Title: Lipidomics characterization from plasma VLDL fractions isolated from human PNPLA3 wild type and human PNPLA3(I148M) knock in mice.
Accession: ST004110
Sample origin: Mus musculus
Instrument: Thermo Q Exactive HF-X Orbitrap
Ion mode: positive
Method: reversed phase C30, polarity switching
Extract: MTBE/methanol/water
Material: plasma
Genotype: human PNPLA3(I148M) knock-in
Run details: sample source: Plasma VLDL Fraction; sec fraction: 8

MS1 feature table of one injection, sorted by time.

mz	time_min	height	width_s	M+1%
261.0658	23.21	1.9e5	70	-
453.3981	23.21	1.8e5	37	-
407.3346	23.21	1.8e5	53	-
263.1866	23.21	1.8e5	15	-
254.1611	23.21	1.7e5	9	-
442.3295	23.21	1.5e5	17	-
212.1587	23.21	1.4e5	11	-
275.1465	23.21	1.4e5	15	-
211.0966	23.21	1.3e5	6	-
512.3012	23.22	3.3e5	179	-
509.4750	23.22	1.5e5	25	-
218.1081	23.22	1.2e5	8	-
965.0370	23.24	2.1e5	25	-
268.1399	23.24	1.8e5	51	-
815.7174	23.24	1.6e5	24	-
743.6780	23.24	1.6e5	14	-
232.1655	23.24	1.5e5	12	-
341.1932	23.24	1.4e5	11	-
969.8900	23.24	1.3e5	18	-
211.1693	23.24	1.2e5	8	-
213.1710	23.25	1.6e5	19	-
245.1607	23.25	1.6e5	4	-
233.1010	23.28	1.6e5	6	-
381.3404	23.28	1.5e5	14	-
245.1360	23.28	1.4e5	19	-
222.1713	23.28	1.4e5	23	-
701.7293	23.28	1.3e5	8	-
549.4823	23.28	1.2e5	4	-
770.6893	23.29	3.2e5	146	-
388.2542	23.29	2.6e5	273	-
483.2721	23.29	2.2e5	143	-
341.1569	23.29	2.1e5	240	-
765.7198	23.29	1.9e5	45	-
600.4686	23.29	1.6e5	8	-
293.2086	23.29	1.5e5	12	-
252.1812	23.29	1.5e5	18	-
341.2298	23.29	1.4e5	10	-
371.1022	23.29	1.2e5	11	-
216.1457	23.31	1.7e5	18	-
390.2980	23.32	2.6e5	144	-
744.6742	23.32	2.1e5	85	-
373.1832	23.32	1.9e5	61	-
496.3850	23.32	1.7e5	13	-
286.1342	23.32	1.6e5	17	-
238.1914	23.32	1.5e5	16	-
271.1765	23.32	1.5e5	16	-
281.1723	23.32	1.3e5	9	-
475.3937	23.32	1.2e5	9	-
775.6953	23.32	1.2e5	4	-
968.8840	23.34	3.2e5	115	-
277.2020	23.35	1.7e5	38	-
345.1885	23.37	2.0e5	58	-
1155.1548	23.37	1.8e5	5	-
293.1723	23.37	1.5e5	16	-
351.2135	23.37	1.3e5	6	-
214.2166	23.37	1.3e5	10	-
310.1121	23.37	1.2e5	13	-
444.3237	23.38	2.5e5	144	-
406.2931	23.38	2.0e5	145	-
1127.1243	23.38	1.7e5	18	-
413.3240	23.38	1.6e5	10	-
229.1048	23.38	1.4e5	24	-
1100.0951	23.38	1.2e5	5	-
209.1649	23.40	1.6e5	13	-
1071.9399	23.40	1.5e5	28	-
272.1856	23.40	1.5e5	11	-
293.1968	23.40	1.5e5	17	-
201.1235	23.43	1.1e5	9	-
343.2457	23.44	2.2e5	146	-
381.3407	23.44	1.8e5	10	-
563.5337	23.44	1.7e5	11	-
357.1520	23.44	1.7e5	24	-
275.1466	23.44	1.3e5	4	-
705.5911	23.45	2.6e5	144	-
304.1211	23.45	2.0e5	56	-
254.1610	23.45	1.5e5	24	-
752.6364	23.45	1.2e5	6	-
499.4038	23.45	1.2e5	7	-
336.2021	23.45	1.1e5	6	-
323.1826	23.47	1.7e5	55	-
801.4946	23.47	1.4e5	7	-
791.6898	23.48	1.7e5	5	-
335.9782	23.48	1.7e5	18	-
440.3139	23.48	1.6e5	38	-
270.1559	23.48	1.5e5	26	-
476.3067	23.48	1.3e5	8	-
1077.1641	23.48	1.2e5	6	-
659.6044	23.50	2.7e5	153	-
725.6882	23.50	2.0e5	26	-
321.2644	23.50	1.8e5	16	-
533.5410	23.50	1.6e5	53	-
549.4820	23.50	1.4e5	10	-
273.1312	23.50	1.4e5	23	-
723.5234	23.50	1.3e5	4	-
252.1811	23.50	1.3e5	4	-
263.1866	23.51	1.8e5	10	-
815.7172	23.51	1.4e5	5	-
224.8419	23.54	1.8e5	11	-
321.1662	23.56	1.5e5	6	-
353.2294	23.56	1.5e5	9	-
